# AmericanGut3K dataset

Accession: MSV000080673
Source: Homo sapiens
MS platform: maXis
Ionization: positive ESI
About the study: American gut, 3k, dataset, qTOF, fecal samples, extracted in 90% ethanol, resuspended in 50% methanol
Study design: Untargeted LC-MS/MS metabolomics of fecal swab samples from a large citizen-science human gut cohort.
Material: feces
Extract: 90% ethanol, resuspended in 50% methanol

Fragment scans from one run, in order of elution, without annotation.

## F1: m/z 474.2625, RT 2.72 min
DOMINANT [> 70 %]	459.2800
MAJOR [30–70 %]	133.0851; 89.0580
MINOR [10–30 %]	177.1111; 103.0376; 460.2834
TRACE [≤ 10 %]	221.1375; 87.0422; 265.1648; 371.2256; 147.0653; 235.1176; 131.0696; 175.0948; 474.2660; 134.0882; 191.0931; 309.1908; 415.2546; 353.2142; 327.1984; 90.0629; 219.1213; 178.1144; 207.1227; 239.1501; 323.1742; 279.1425

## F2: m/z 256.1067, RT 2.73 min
DOMINANT [> 70 %]	256.1084
MAJOR [30–70 %]	205.0910; 146.0415
MINOR [10–30 %]	205.0118; 183.0770; 148.0571; 139.0502; 174.0714; 203.0065; 182.0585; 221.0641; 138.0314; 181.0430; 196.0828
TRACE [≤ 10 %]	217.0901; 223.0250; 203.0601; 159.0493; 160.0471; 164.0356; 247.0882; 147.0369; 251.0854; 161.0628; 234.9527; 203.0797; 208.0645; 232.8004; 233.2440; 247.0751; 143.0706; 178.9825; 227.1122; 234.0797; 179.0353; 181.8995

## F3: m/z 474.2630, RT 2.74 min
DOMINANT [> 70 %]	459.2805
MAJOR [30–70 %]	89.0582; 133.0847; 177.1115
MINOR [10–30 %]	103.0378; 460.2810
TRACE [≤ 10 %]	87.0423; 221.1383; 474.2601; 235.1169; 131.0697; 265.1629; 134.0875; 415.2576; 147.0639; 104.0418; 191.0890; 175.0919; 90.0612; 239.1521; 219.1251; 279.1463; 353.2157; 309.1885; 251.1588; 416.2611; 283.1668; 327.2029; 207.1228; 121.0832; 371.2205; 117.0912; 178.1166; 307.1850; 117.0686; 119.0685

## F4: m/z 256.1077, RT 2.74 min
DOMINANT [> 70 %]	256.1047
MINOR [10–30 %]	138.0320; 183.0767; 168.0524; 233.0679; 147.0358; 225.0877; 152.8922; 179.1123; 170.0058; 205.0104; 205.0813
TRACE [≤ 10 %]	161.0642; 197.1592; 121.1012; 135.9448; 227.1025; 196.0914; 100.9914; 115.0086; 221.0852; 116.9273; 249.0369; 216.9926; 189.0438; 193.9425

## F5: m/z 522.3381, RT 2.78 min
DOMINANT [> 70 %]	503.3065; 520.3327
MAJOR [30–70 %]	133.0850; 89.0582
MINOR [10–30 %]	504.3098; 177.1118
TRACE [≤ 10 %]	271.1306; 221.1385; 505.3115; 522.3381; 265.1651; 309.1907; 134.0885; 87.0423; 353.2168; 415.2554; 459.2816; 90.0617; 178.1146; 131.0689; 175.0965; 327.2001; 397.2430; 283.1771; 485.2948

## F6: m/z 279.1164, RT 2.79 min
DOMINANT [> 70 %]	279.1133
MAJOR [30–70 %]	147.0363; 204.0703; 138.0311; 205.0149; 182.0568; 160.0452
MINOR [10–30 %]	89.0556; 161.0486; 196.0844; 249.0422; 179.0013; 231.0467
TRACE [≤ 10 %]	181.0621; 204.0077; 116.9602; 203.0805; 226.0894; 257.1136; 115.9583; 191.0634; 146.0412; 167.0553; 139.0173; 129.0884; 160.9884; 240.1214; 254.9744; 176.9872; 183.0712; 195.0491; 197.0638; 132.0268; 263.0524

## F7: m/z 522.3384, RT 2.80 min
DOMINANT [> 70 %]	503.3059; 520.3328
MAJOR [30–70 %]	133.0851; 89.0583
MINOR [10–30 %]	504.3094; 177.1116
TRACE [≤ 10 %]	221.1378; 271.1310; 505.3123; 265.1650; 522.3375; 459.2795; 309.1909; 87.0427; 415.2533; 134.0882; 178.1141; 353.2172; 175.0957; 397.2432; 371.2305; 283.1742; 327.2014; 131.0695; 90.0611

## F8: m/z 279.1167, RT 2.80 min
DOMINANT [> 70 %]	138.0313; 279.1169; 147.0362
MAJOR [30–70 %]	204.0733; 182.0614; 160.0443; 205.0136; 257.1007
MINOR [10–30 %]	226.0869; 240.1134; 160.9879; 161.0675; 174.0705; 180.9885; 272.2473; 248.0359; 139.0303; 203.0049; 189.0469; 222.0146; 247.0461; 116.9591; 178.9941; 161.0454; 191.0200; 235.0889; 150.9675; 149.0258; 207.0189; 227.0853; 154.0443; 218.0965; 259.0770; 103.0774; 137.0348; 197.0659

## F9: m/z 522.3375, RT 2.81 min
DOMINANT [> 70 %]	503.3064; 520.3322
MAJOR [30–70 %]	133.0851; 89.0581
MINOR [10–30 %]	504.3096; 177.1123
TRACE [≤ 10 %]	221.1382; 522.3375; 505.3103; 87.0428; 265.1642; 134.0876; 309.1900; 353.2134; 178.1152; 459.2784; 90.0611; 415.2554; 327.2008; 175.0948; 397.2486; 371.2273

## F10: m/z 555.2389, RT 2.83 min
DOMINANT [> 70 %]	553.2435
MAJOR [30–70 %]	555.2377
MINOR [10–30 %]	495.2432
TRACE [≤ 10 %]	437.2361; 224.0266; 231.0867; 463.3580; 123.0804; 512.0168; 143.0840; 291.0854; 363.1637; 424.9233; 508.4016; 546.2044; 386.1148; 386.1475; 353.1044; 526.4846; 331.1559; 397.1740; 103.0364; 109.0992; 154.9389; 203.0546; 379.0940; 451.2523; 189.0444; 275.0364; 334.0968; 452.2220; 523.9425; 145.0168; 181.0057; 462.2789; 535.0799

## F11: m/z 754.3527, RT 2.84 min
DOMINANT [> 70 %]	657.3650
MAJOR [30–70 %]	658.3720
MINOR [10–30 %]	671.3774; 233.0677
TRACE [≤ 10 %]	79.0555; 673.3351; 413.0428; 353.0442; 636.4056; 643.7533; 148.0696; 202.0840; 242.1669; 288.1728; 513.1368; 659.3732; 603.7954; 752.2042; 449.1789; 649.1591; 649.3891; 624.9809; 736.0933; 737.3224; 371.9977; 629.3170; 707.0602; 579.1151; 614.0099; 655.0873; 671.3278; 229.0180; 247.1646; 431.1611; 433.1719; 435.1220

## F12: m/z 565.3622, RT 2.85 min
DOMINANT [> 70 %]	547.3327
MAJOR [30–70 %]	89.0582; 133.0849; 565.3627
MINOR [10–30 %]	548.3355; 177.1116
TRACE [≤ 10 %]	549.3403; 221.1379; 265.1631; 87.0417; 134.0876; 309.1924; 131.0688; 353.2203; 178.1151; 90.0612; 293.1449; 503.3101; 459.2859; 175.0974; 327.2042; 117.0908; 397.2429; 222.1433; 219.1230

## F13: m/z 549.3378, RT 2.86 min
DOMINANT [> 70 %]	547.3325; 133.0850; 89.0583
MAJOR [30–70 %]	177.1119
MINOR [10–30 %]	221.1382
TRACE [≤ 10 %]	265.1638; 87.0427; 309.1902; 134.0885; 549.3383; 353.2177; 503.3040; 131.0695; 178.1151; 175.0966; 459.2783; 90.0619; 397.2432; 371.2266; 283.1747; 327.2007; 441.2675; 415.2540; 310.1930; 219.1219; 504.3106; 222.1406; 91.0727; 266.1663

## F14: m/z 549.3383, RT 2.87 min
DOMINANT [> 70 %]	547.3322; 133.0851; 89.0582
MAJOR [30–70 %]	177.1117
MINOR [10–30 %]	221.1376; 265.1640
TRACE [≤ 10 %]	309.1901; 87.0427; 549.3375; 503.3058; 134.0887; 353.2156; 175.0968; 178.1152; 131.0693; 459.2809; 219.1234; 397.2412; 371.2285; 283.1763; 90.0619; 415.2538; 441.2705; 222.1403; 327.2015; 310.1965; 504.3069; 239.1486; 266.1682; 529.3217

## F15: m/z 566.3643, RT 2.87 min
DOMINANT [> 70 %]	564.3592
MAJOR [30–70 %]	547.3324; 89.0583; 133.0851
MINOR [10–30 %]	548.3363; 177.1119
TRACE [≤ 10 %]	566.3646; 221.1381; 293.1441; 549.3391; 87.0423; 309.1909; 265.1646; 134.0885; 131.0684; 459.2809; 175.0963; 90.0615; 503.3071; 353.2168; 397.2462; 178.1143

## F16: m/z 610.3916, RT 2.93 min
DOMINANT [> 70 %]	608.3855
MAJOR [30–70 %]	591.3583; 89.0581
MINOR [10–30 %]	133.0851; 592.3621; 177.1122
TRACE [≤ 10 %]	610.3883; 593.3647; 221.1374; 87.0420; 131.0699; 134.0881; 309.1911; 265.1641; 175.0955; 315.1568; 397.2428; 547.3354

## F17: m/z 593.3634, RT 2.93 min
DOMINANT [> 70 %]	591.3590
MAJOR [30–70 %]	133.0853; 89.0584; 177.1118
MINOR [10–30 %]	221.1384; 265.1649
TRACE [≤ 10 %]	309.1906; 593.3635; 353.2161; 175.0965; 87.0428; 131.0703; 134.0882; 397.2434; 547.3321; 178.1152; 503.3054; 327.2000; 90.0622; 441.2713; 283.1769; 222.1402; 459.2803; 485.2949; 219.1227; 266.1677; 371.2289; 548.3379; 573.3517; 310.1974; 415.2522; 239.1499

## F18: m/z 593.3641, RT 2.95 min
DOMINANT [> 70 %]	591.3586
MAJOR [30–70 %]	133.0850; 89.0581; 177.1116
MINOR [10–30 %]	221.1383
TRACE [≤ 10 %]	265.1642; 309.1898; 593.3645; 353.2164; 134.0885; 87.0425; 131.0696; 175.0959; 178.1145; 547.3339; 397.2439; 503.3073; 219.1220; 90.0614; 371.2253; 441.2708; 459.2789; 222.1406; 415.2498; 327.2010; 283.1767; 485.2940; 548.3340; 354.2197; 117.0904; 266.1685

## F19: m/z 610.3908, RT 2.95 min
DOMINANT [> 70 %]	608.3856
MAJOR [30–70 %]	591.3588; 133.0851
MINOR [10–30 %]	89.0582; 592.3622; 177.1117
TRACE [≤ 10 %]	610.3917; 593.3635; 87.0424; 221.1380; 134.0888; 265.1644; 131.0694; 309.1906; 90.0616; 353.2171; 175.0953

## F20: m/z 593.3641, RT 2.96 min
DOMINANT [> 70 %]	591.3585
MAJOR [30–70 %]	133.0851; 89.0581; 177.1113
MINOR [10–30 %]	221.1381; 265.1647
TRACE [≤ 10 %]	309.1891; 547.3298; 134.0880; 593.3621; 353.2166; 178.1142; 87.0420; 131.0692; 175.0939; 397.2423; 441.2686; 503.3057; 219.1226; 90.0621; 327.2032; 485.2943; 371.2255; 222.1445; 459.2796; 415.2498; 283.1764; 310.1934; 223.1446; 529.3315; 548.3384

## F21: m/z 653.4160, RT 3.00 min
DOMINANT [> 70 %]	653.4146; 133.0851; 89.0582; 635.3849
MAJOR [30–70 %]	177.1115; 636.3876
MINOR [10–30 %]	87.0424
TRACE [≤ 10 %]	221.1376; 637.3910; 134.0878; 131.0692; 175.0965; 265.1615; 178.1167; 90.0625; 309.1935; 117.0894; 353.2171; 397.2400; 485.2928; 547.3322; 327.2033; 266.1661

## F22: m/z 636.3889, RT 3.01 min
DOMINANT [> 70 %]	133.0852; 89.0582
MAJOR [30–70 %]	177.1116; 636.3886
MINOR [10–30 %]	221.1387; 265.1639; 87.0424
TRACE [≤ 10 %]	309.1905; 175.0954; 353.2178; 441.2700; 131.0689; 591.3632; 397.2405; 90.0613; 134.0884; 178.1162; 547.3364; 219.1216; 485.2900; 117.0898; 617.3744; 415.2577; 222.1424; 354.2213; 592.3596; 398.2472; 327.2021; 371.2281; 283.1750; 503.2972; 223.1505; 529.3244; 459.2763; 91.0721; 486.2971

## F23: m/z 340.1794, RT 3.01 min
DOMINANT [> 70 %]	340.1790
TRACE [≤ 10 %]	338.1726; 188.1065; 338.6742; 89.0573; 133.0863; 337.1690; 144.0752; 329.6835; 166.0928; 111.0407

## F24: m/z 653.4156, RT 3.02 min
DOMINANT [> 70 %]	653.4154; 635.3851; 89.0582; 133.0854
MAJOR [30–70 %]	177.1124
MINOR [10–30 %]	636.3885
TRACE [≤ 10 %]	87.0422; 134.0882; 221.1369; 637.3914; 131.0714; 265.1633; 397.2440; 90.0634; 175.0979; 353.2180; 219.1241; 117.0901; 309.1856; 591.3600; 178.1181; 503.3070

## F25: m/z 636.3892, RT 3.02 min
DOMINANT [> 70 %]	133.0849; 89.0583
MAJOR [30–70 %]	177.1119; 636.3896
MINOR [10–30 %]	221.1376; 265.1656
TRACE [≤ 10 %]	87.0427; 309.1902; 175.0955; 131.0686; 134.0876; 397.2436; 441.2704; 178.1157; 353.2163; 591.3576; 485.2959; 266.1701; 415.2524; 219.1215; 90.0616; 547.3335; 310.1989; 354.2194; 222.1416; 117.0911; 617.3750; 503.3056; 327.2028; 592.3643; 459.2837; 548.3419; 371.2270; 223.1511; 135.1005; 529.3210

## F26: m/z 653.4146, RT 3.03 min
DOMINANT [> 70 %]	653.4158; 635.3852; 133.0850; 89.0582
MAJOR [30–70 %]	177.1128
MINOR [10–30 %]	636.3895; 87.0424
TRACE [≤ 10 %]	637.4026; 221.1389; 650.3677; 265.1621; 134.0897; 131.0690; 90.0630; 219.1196; 178.1200; 103.0381; 397.2438; 309.1884; 591.3617; 353.2183; 135.0964; 485.2979; 175.0948; 236.1254; 441.2675; 266.1627; 115.0752; 638.3935

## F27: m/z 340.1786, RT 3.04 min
DOMINANT [> 70 %]	340.1789
TRACE [≤ 10 %]	338.1726; 133.0855; 338.6727; 89.0557; 337.1717; 193.0643; 166.0895; 322.1206; 96.8747; 337.6770; 253.0499; 193.0377; 232.1298; 111.0415; 316.1672; 120.0434; 134.0882; 184.0811; 236.0616; 167.0888; 147.1022; 277.0893

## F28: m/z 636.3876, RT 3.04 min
DOMINANT [> 70 %]	133.0847; 89.0582
MAJOR [30–70 %]	177.1114; 636.3867
MINOR [10–30 %]	221.1383; 265.1661; 87.0425; 131.0696; 309.1885
TRACE [≤ 10 %]	353.2144; 134.0885; 219.1238; 591.3531; 441.2645; 485.2993; 175.0961; 90.0612; 459.2747; 397.2451; 547.3362; 178.1142; 442.2659; 354.2249; 592.3658; 548.3357; 371.2228; 222.1383; 503.3013; 529.3267; 283.1801; 266.1733; 415.2579; 327.1925; 617.3756; 224.1647; 263.1376

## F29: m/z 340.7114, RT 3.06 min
DOMINANT [> 70 %]	89.0581; 133.0849
MAJOR [30–70 %]	177.1115
MINOR [10–30 %]	102.0662; 155.0985; 124.0801; 80.0526
TRACE [≤ 10 %]	199.1240; 221.1388; 146.0943; 131.0716; 265.1647; 90.0607; 87.0425; 168.1077; 134.0882; 111.0675; 243.1503; 283.1695; 178.1202; 151.0946; 117.0928; 125.0821; 147.0950; 120.0775; 179.1323; 107.0727; 190.1221

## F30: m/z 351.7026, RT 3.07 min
DOMINANT [> 70 %]	89.0581
MAJOR [30–70 %]	144.0765; 133.0848; 166.0903; 188.1028
MINOR [10–30 %]	177.1126; 210.1176
TRACE [≤ 10 %]	232.1294; 221.1381; 134.0885; 254.1448; 117.0926; 167.0932; 175.0922; 90.0613; 131.0672; 265.1664; 87.0434; 178.1126; 329.1917; 153.0846; 107.0671; 276.1586; 189.1062; 182.1087; 283.1746; 212.9120; 155.0972; 309.1945

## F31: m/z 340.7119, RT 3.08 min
DOMINANT [> 70 %]	89.0583; 133.0853
MAJOR [30–70 %]	177.1128
MINOR [10–30 %]	155.0985; 102.0666; 80.0532; 124.0799; 146.0945
TRACE [≤ 10 %]	221.1388; 199.1242; 87.0418; 90.0618; 178.1146; 134.0884; 111.0721; 168.1060; 131.0670; 243.1516; 107.0677; 265.1645; 164.1051; 195.1239; 327.2025

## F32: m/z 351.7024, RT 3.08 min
DOMINANT [> 70 %]	89.0583
MAJOR [30–70 %]	133.0856; 144.0764; 166.0891
MINOR [10–30 %]	188.1031; 177.1128
TRACE [≤ 10 %]	210.1161; 221.1404; 351.7012; 232.1320; 122.0621; 131.0688; 87.0428; 254.1439; 134.0861; 175.0959; 178.1134; 80.0533; 90.0613; 265.1633; 283.1788; 309.1950; 347.1669; 153.0832; 217.0846; 329.1869; 195.1208; 222.1398; 199.0957; 303.1487

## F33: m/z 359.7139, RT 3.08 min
DOMINANT [> 70 %]	89.0580; 166.0888
MAJOR [30–70 %]	133.0856; 144.0764; 351.2026; 188.1040; 177.1123
MINOR [10–30 %]	210.1153; 232.1293; 145.0164; 189.0440; 233.0683; 207.0537; 337.1725; 277.0925; 240.1152; 254.1416
TRACE [≤ 10 %]	251.0800; 315.1607; 174.0739; 221.1393; 134.0902; 122.0650; 218.1020; 303.1103; 196.0822; 321.1223; 90.0613; 351.7045; 163.0267; 145.0790; 329.1897

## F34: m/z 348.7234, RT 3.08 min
DOMINANT [> 70 %]	89.0584; 133.0852
MAJOR [30–70 %]	177.1121
MINOR [10–30 %]	144.0765; 155.0987; 166.0901; 188.1038; 221.1385; 340.2100
TRACE [≤ 10 %]	124.0802; 199.1264; 102.0664; 80.0534; 265.1701; 111.0728; 340.7131; 210.1164; 90.0620; 87.0449; 168.1081; 131.0689; 178.1154; 243.1595; 309.1932; 254.1398; 347.1726; 190.1228; 153.0797; 109.0575; 146.0925; 117.0892; 200.1275; 232.1145

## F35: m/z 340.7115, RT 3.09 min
DOMINANT [> 70 %]	89.0583; 133.0847
MAJOR [30–70 %]	177.1123; 124.0796
MINOR [10–30 %]	102.0667; 155.0985; 80.0531
TRACE [≤ 10 %]	146.0927; 111.0715; 221.1392; 199.1244; 178.1151; 90.0610; 87.0426; 134.0885; 131.0701; 168.1035; 117.0907; 142.0920; 164.1045; 91.0720; 243.1509; 115.0745; 151.0956; 89.0378; 309.2020; 222.1450; 107.0689; 195.1169; 327.1974; 175.0946; 190.1172; 221.1057

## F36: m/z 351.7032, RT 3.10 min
DOMINANT [> 70 %]	89.0579; 133.0848
MAJOR [30–70 %]	166.0894; 144.0760; 188.1027
MINOR [10–30 %]	177.1106; 210.1155; 232.1313
TRACE [≤ 10 %]	90.0626; 134.0882; 87.0424; 221.1380; 222.1371; 239.1484; 347.1708; 175.0945; 178.1128; 309.1921; 307.6754; 188.0649; 117.0906; 331.1790; 89.0207; 254.1386; 140.0705; 351.7045; 92.0749; 153.0812; 147.1054; 234.8685

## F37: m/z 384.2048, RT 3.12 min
DOMINANT [> 70 %]	384.2054
TRACE [≤ 10 %]	89.0580; 133.0848; 188.1041; 373.7177; 144.0767; 381.6989; 382.2036; 177.1133; 210.1167; 166.0915; 373.2147; 189.1077; 374.2174; 175.0897; 254.1510; 232.1323; 251.0854; 381.1925; 382.7009; 190.0362; 134.0859; 90.0603; 266.9139; 131.0706; 261.1676; 325.2837

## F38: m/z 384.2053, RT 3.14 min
DOMINANT [> 70 %]	384.2047
TRACE [≤ 10 %]	89.0584; 133.0842; 381.6985; 144.0779; 166.0902; 373.7187; 382.2028; 188.1037; 373.2120; 382.7004; 221.1370; 210.1182; 232.1261; 233.0694; 177.1137; 87.0415; 381.1897; 359.6777; 374.2176; 254.1455; 375.1896; 134.0884; 252.0866; 283.1801

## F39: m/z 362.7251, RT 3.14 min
DOMINANT [> 70 %]	89.0578; 133.0850
MAJOR [30–70 %]	177.1118
MINOR [10–30 %]	102.0663; 155.0982; 124.0798; 80.0523; 146.0938; 221.1379
TRACE [≤ 10 %]	199.1249; 87.0422; 134.0903; 131.0698; 168.1074; 265.1631; 90.0609; 117.0907; 111.0712; 178.1132; 175.0921; 239.1499; 151.0962; 164.1069; 327.2012; 107.0702; 91.0625; 362.7247; 142.0914

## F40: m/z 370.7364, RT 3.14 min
DOMINANT [> 70 %]	89.0581; 133.0844
MAJOR [30–70 %]	177.1104
MINOR [10–30 %]	155.0984; 221.1375; 166.0898; 362.2252; 144.0762; 124.0793; 199.1251; 188.1029
TRACE [≤ 10 %]	102.0671; 80.0534; 146.0923; 265.1624; 232.1294; 243.1555; 134.0888; 210.1138; 178.1157; 103.0373; 175.0959; 111.0740; 122.0602; 90.0610; 117.0888; 164.1047; 283.1773; 131.0659; 168.1062; 87.0426; 351.1970; 254.1449; 309.1926
